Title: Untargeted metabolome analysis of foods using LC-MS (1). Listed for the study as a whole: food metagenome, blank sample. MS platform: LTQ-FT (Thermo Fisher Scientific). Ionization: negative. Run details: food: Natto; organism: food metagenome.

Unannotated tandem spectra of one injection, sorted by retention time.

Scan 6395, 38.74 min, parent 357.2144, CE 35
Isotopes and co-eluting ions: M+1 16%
130.0125 51
140.0171 35
209.1658 37
226.2099 107
243.2406 234
279.1936 26
323.2812 824
340.2253 999

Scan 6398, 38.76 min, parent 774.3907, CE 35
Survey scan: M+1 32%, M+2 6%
503.4908 41
537.2199 32
611.5112 99
612.4377 55
629.3079 30
651.5640 24
659.4843 21
683.4723 28
684.3349 60
686.6301 20
730.3937 73
738.3268 432
744.3931 38
756.3081 999

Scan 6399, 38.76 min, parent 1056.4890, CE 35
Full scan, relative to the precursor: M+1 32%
541.5042 35
619.3318 36
747.5209 28
765.5167 75
907.4562 58
976.4232 127
993.9750 38
994.5901 136
1011.5300 27
1012.5940 69
1020.4807 162
1038.4297 999
1039.4370 128
1040.1635 57

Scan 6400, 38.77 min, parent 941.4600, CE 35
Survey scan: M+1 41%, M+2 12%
539.4260 80
583.4035 60
619.4017 201
747.4146 57
765.4351 41
809.4465 35
861.4233 38
879.4344 999
896.9038 73
897.5458 567
905.4033 42
922.5525 119
923.4470 575
924.4749 82

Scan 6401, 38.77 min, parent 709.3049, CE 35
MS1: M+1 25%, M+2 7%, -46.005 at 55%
526.1964 33
579.0995 26
605.2551 31
607.4008 29
634.6563 32
664.3836 156
665.4770 88
672.8749 73
673.4880 229
678.4000 168
679.4330 51
690.3272 447
691.2802 999
699.6446 42

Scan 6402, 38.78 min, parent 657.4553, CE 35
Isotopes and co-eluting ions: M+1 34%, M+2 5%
314.2257 114
331.1995 58
427.2391 55
528.4172 169
541.3606 54
542.2138 119
556.4560 198
595.3289 288
599.7165 69
613.5165 859
627.3945 152
639.2623 999
639.8718 73
647.9897 184

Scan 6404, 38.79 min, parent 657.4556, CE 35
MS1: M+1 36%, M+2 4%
328.2795 644
513.3864 342
525.4479 169
527.4276 99
543.3914 442
556.4105 213
583.5159 138
595.4706 124
613.3994 652
614.3275 381
627.6315 332
628.4882 281
639.4981 999
640.4905 770

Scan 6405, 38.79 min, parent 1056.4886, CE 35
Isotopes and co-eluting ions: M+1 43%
539.5068 28
680.6107 40
747.5396 26
862.7256 29
907.5267 103
976.4158 42
994.5178 202
1012.1355 78
1012.7854 64
1020.4501 116
1021.4460 61
1025.2014 35
1038.3420 999
1039.4214 77

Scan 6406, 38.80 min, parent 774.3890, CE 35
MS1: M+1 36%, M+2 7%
503.2643 21
611.4906 33
612.5285 59
694.4756 32
730.3851 39
738.3475 478
755.5907 59
756.3675 999

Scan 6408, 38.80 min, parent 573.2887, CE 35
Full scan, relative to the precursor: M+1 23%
442.1401 26
444.3391 25
525.4492 86
528.4214 55
537.3530 35
543.3925 34
554.4502 91
555.4048 999

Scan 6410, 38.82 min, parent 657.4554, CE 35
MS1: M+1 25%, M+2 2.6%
301.1857 56
331.3435 56
427.2943 63
429.3229 74
456.1916 91
528.5865 135
556.4025 328
595.3492 200
613.3544 643
627.5296 224
639.3412 999
640.1887 120
642.2187 63
648.1035 181

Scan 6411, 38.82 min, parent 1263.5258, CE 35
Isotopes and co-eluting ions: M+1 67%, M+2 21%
880.4506 61
916.3411 36
960.3596 95
978.3158 37
1030.5238 73
1056.3558 25
1074.4761 280
1092.4478 173
1183.4564 42
1201.4849 162
1219.6660 55
1227.2744 119
1244.7388 198
1245.4810 999

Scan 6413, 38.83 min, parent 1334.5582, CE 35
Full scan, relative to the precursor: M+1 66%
749.3911 25
880.4329 48
916.3768 33
960.4691 111
978.5493 35
1030.5216 69
1056.5363 24
1074.4316 278
1092.4304 166
1254.4795 34
1272.4973 152
1290.5828 66
1298.5071 87
1316.4268 999

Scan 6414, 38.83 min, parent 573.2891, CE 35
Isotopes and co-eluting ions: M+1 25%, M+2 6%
442.3705 21
444.4273 28
525.3641 74
528.3912 37
529.4046 27
537.3589 30
543.4824 27
555.3128 999

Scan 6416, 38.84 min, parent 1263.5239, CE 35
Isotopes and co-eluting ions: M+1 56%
749.3105 27
880.3351 54
916.4420 38
960.3778 106
978.2883 34
1030.4381 56
1074.4435 307
1092.4080 173
1183.4335 31
1201.4070 162
1219.5469 77
1227.3717 112
1244.7751 188
1245.4933 999

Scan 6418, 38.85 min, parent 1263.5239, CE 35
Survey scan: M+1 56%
880.4424 49
960.4094 88
1030.4692 48
1074.4775 228
1075.5707 103
1092.4548 178
1093.5959 69
1201.4478 141
1202.5632 62
1219.4858 74
1227.5286 86
1228.4829 55
1245.4498 999
1246.4380 406

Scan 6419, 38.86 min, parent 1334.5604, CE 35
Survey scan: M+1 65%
880.4384 61
916.3109 36
960.3202 89
978.5162 22
1030.4878 55
1056.4701 22
1074.3927 283
1092.4883 167
1254.5614 37
1272.5288 176
1290.6245 73
1298.4501 72
1315.7678 120
1316.5103 999

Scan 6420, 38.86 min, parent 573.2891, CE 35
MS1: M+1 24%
442.2277 27
444.4958 21
525.4072 91
528.4055 42
537.3228 40
543.3809 37
554.4869 97
555.3765 999

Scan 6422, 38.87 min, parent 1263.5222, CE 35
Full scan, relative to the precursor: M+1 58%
880.4166 41
960.3624 101
978.4354 22
1030.4918 41
1052.5193 21
1074.4570 229
1092.4546 167
1183.5817 29
1201.4348 145
1219.4865 67
1227.5482 85
1245.3926 999

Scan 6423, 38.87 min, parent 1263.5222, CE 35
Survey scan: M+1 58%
880.3745 60
960.3464 102
961.4153 45
1030.4291 51
1074.4261 238
1075.5222 97
1092.4868 175
1093.5468 66
1201.4104 122
1202.4447 68
1219.5114 66
1227.4609 82
1245.4712 999
1246.4480 436

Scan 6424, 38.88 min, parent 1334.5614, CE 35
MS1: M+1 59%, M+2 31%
880.4108 36
916.4268 39
960.4504 116
978.5356 32
1030.4507 82
1056.4937 25
1074.4060 335
1092.5178 206
1254.6370 36
1272.4570 187
1290.4678 93
1298.4880 95
1315.8925 87
1316.4966 999

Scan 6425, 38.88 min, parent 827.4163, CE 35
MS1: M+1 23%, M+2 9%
539.3464 27
583.4498 52
619.3270 81
747.5220 49
765.4307 999
783.4562 523
791.0872 26
797.5849 26
808.7545 110
809.5435 432

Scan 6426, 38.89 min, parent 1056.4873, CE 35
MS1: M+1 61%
907.5304 40
976.3367 76
994.4829 106
1012.5759 28
1020.4122 101
1021.3315 43
1038.4578 999
1039.4563 63

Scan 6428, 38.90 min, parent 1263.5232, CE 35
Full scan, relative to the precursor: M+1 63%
880.4207 50
960.4088 85
1030.4969 41
1074.4857 239
1075.5391 83
1092.5116 165
1093.5293 54
1201.4565 135
1202.4846 59
1219.5197 68
1227.4833 81
1228.4741 45
1245.5002 999
1246.4888 327

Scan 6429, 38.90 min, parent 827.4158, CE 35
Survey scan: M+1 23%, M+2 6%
539.5228 56
583.5118 47
619.4399 99
747.3979 95
765.3887 999
783.4818 547
791.3172 25
808.7632 80
809.4454 380

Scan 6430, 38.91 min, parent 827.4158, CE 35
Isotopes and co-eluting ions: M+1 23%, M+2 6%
539.4590 42
583.4210 76
584.4265 31
619.3619 85
620.5062 36
694.3831 36
747.4302 50
765.4272 999
766.4094 387
783.3973 514
784.4852 235
791.5705 53
809.4019 547
810.4230 661

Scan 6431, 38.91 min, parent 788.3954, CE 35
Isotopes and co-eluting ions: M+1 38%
300.1819 26
427.3362 56
457.3900 143
484.4438 77
501.3539 392
502.4526 36
612.4171 50
740.4622 212
743.4366 34
744.5453 57
752.4661 44
758.4162 999
769.4409 300
770.4143 545

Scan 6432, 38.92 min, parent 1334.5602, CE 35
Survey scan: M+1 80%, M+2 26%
880.4089 49
960.3905 90
978.5565 28
1030.4497 49
1074.4832 243
1075.4550 46
1092.4800 165
1093.4982 29
1272.5168 138
1273.5300 42
1290.4763 69
1298.5210 87
1316.4910 999
1317.5031 232

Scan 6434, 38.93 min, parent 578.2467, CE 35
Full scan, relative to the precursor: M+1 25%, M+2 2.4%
560.2886 999

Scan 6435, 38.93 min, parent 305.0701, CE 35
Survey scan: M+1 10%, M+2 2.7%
96.8271 429
225.1581 999

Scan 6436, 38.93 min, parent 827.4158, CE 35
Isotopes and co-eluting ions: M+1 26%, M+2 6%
539.4598 56
583.4846 80
619.4158 92
747.3132 65
765.4124 999
783.4219 510
791.4265 37
809.3076 500

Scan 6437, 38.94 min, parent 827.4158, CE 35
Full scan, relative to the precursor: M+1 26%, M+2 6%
539.4958 56
583.4448 93
584.5125 24
619.4083 77
620.5231 29
747.3638 52
748.4445 24
765.4086 999
766.4423 373
783.4498 581
784.4099 196
791.4706 27
809.3804 493
810.3723 312

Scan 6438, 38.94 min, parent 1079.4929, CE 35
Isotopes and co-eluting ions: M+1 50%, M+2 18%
732.4913 74
813.3640 102
831.4796 330
837.5189 57
942.5724 57
960.5469 210
978.5804 165
999.4915 145
1017.4863 324
1031.5665 131
1035.4738 318
1043.4574 173
1049.5469 121
1061.4348 999

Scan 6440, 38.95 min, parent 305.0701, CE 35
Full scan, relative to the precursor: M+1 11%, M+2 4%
96.8755 440
225.0921 999
287.2202 22

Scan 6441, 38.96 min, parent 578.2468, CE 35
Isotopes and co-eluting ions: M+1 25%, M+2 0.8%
560.3149 999

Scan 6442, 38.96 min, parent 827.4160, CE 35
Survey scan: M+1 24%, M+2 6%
539.5001 52
583.4310 79
584.5248 27
619.3849 67
620.4084 34
747.3653 57
748.4542 22
765.4810 999
766.4910 460
783.4664 583
784.4677 221
791.3723 39
809.4025 501
810.4428 329

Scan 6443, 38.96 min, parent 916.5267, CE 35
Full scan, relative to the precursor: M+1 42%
509.3559 30
872.6198 999
897.5374 67
898.5641 118

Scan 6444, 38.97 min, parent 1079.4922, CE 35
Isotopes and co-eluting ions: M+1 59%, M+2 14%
732.3716 108
787.5002 105
813.4414 105
831.4686 392
837.5000 86
960.5625 218
978.4370 193
1017.4680 304
1031.5046 141
1035.6035 423
1043.6104 274
1049.5497 153
1060.8279 123
1061.5935 999

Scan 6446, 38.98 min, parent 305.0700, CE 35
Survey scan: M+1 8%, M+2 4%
96.9113 403
225.0757 999
287.1102 21

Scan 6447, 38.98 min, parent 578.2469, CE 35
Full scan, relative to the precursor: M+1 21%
560.2774 999

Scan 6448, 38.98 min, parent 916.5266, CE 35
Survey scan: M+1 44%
509.4497 36
872.5672 999
897.4516 35
898.4605 111

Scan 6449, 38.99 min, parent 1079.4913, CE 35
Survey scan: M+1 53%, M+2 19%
732.3428 60
787.4670 77
813.5056 128
831.4205 330
837.3688 82
960.3993 294
978.4453 208
999.4634 100
1017.5369 270
1031.5540 94
1035.5288 401
1043.5060 257
1049.3689 128
1061.4298 999

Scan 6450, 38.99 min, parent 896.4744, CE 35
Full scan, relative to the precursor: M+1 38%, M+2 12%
409.3273 24
450.3497 55
468.3361 659
486.3777 44
597.3293 30
694.4266 23
706.5384 37
712.5089 75
749.6161 27
750.4614 48
816.4521 35
834.5506 36
860.5213 179
878.4500 999

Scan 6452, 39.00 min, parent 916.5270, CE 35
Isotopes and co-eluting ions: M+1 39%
509.3682 33
872.5164 999
897.4744 35
898.4459 64

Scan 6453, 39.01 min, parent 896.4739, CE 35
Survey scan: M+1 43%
409.1538 24
450.3532 52
468.2836 549
486.3759 23
597.3823 21
706.3524 29
712.5041 80
750.4908 49
816.4736 22
834.4897 30
860.4724 174
878.4835 999

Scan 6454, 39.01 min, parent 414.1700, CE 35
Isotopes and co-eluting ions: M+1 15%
147.0603 64
164.0003 486
190.0277 75
219.0488 47
231.1596 56
236.1682 36
249.0793 747
266.2059 219
308.2517 169
327.3371 31
340.2615 327
370.2611 78
384.2060 999
396.3170 291

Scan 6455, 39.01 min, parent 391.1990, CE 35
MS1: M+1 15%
116.0333 108
125.0199 47
164.0437 53
173.0714 201
185.9935 999
221.0362 55
230.1652 50
234.0738 59
235.1686 80
259.1592 577
274.0973 153
303.1710 113
347.2537 178
373.2064 102

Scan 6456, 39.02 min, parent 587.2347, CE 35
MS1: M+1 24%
443.2604 999
485.2707 325
525.3141 97
542.3958 73
543.3482 57
557.4288 23
568.3459 244
569.3349 141
578.0655 21

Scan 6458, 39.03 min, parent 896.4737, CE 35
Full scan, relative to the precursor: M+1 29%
450.2917 47
468.2693 758
486.3039 36
597.4455 31
694.3995 31
706.4852 41
712.5228 95
750.5092 56
816.4772 27
834.6004 42
860.4739 150
877.8373 110
878.5052 999

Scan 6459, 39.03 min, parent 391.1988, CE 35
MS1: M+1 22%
115.9869 66
124.9822 55
173.0937 199
186.0019 999
217.2007 38
221.1155 44
230.2015 46
234.1507 42
235.1522 52
259.1756 498
274.1200 154
303.2694 57
347.3492 144
373.3249 109

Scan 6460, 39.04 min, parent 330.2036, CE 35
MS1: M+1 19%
130.0070 34
199.1409 25
300.2011 999
312.2122 27

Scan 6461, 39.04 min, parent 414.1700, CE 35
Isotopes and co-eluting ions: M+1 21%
147.0536 78
163.9913 502
190.0654 100
231.1309 72
236.2286 44
249.1250 684
266.2243 222
308.1286 123
327.1714 56
340.1986 325
352.0948 45
370.3358 92
384.1778 999
396.1631 300

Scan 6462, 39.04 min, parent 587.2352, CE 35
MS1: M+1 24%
443.2598 999
485.3776 341
525.3885 105
542.4039 75
543.3215 66
551.3437 21
568.3635 256
569.4051 177

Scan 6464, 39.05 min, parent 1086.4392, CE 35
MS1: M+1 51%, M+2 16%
652.3700 34
1050.4852 23
1068.4279 999

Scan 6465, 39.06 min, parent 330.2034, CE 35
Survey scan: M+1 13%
130.1031 29
199.1631 23
300.2269 999
312.2743 40

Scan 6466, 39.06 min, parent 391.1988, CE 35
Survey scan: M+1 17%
115.9829 88
130.0895 52
164.0649 50
173.1310 186
185.9929 999
217.0807 54
227.2433 45
234.2273 53
235.1874 66
259.2190 584
274.0822 150
303.2661 74
347.2595 150
373.3468 81

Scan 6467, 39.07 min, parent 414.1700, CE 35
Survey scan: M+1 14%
147.0902 75
164.0068 540
190.0754 47
231.0377 68
249.0400 746
266.1533 241
308.1876 134
309.2100 50
340.2774 449
352.1689 65
369.2060 46
370.2423 49
384.1871 999
396.2759 281

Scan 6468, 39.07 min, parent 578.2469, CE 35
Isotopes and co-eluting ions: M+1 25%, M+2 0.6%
560.3189 999
561.3035 340

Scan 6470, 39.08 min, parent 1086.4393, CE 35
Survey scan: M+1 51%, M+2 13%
652.3090 32
744.3932 24
749.4174 78
1050.4783 34
1056.6494 26
1067.7797 74
1068.5265 999

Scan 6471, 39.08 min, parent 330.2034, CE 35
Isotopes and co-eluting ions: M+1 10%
130.0773 22
199.1486 24
300.2197 999
312.2374 26
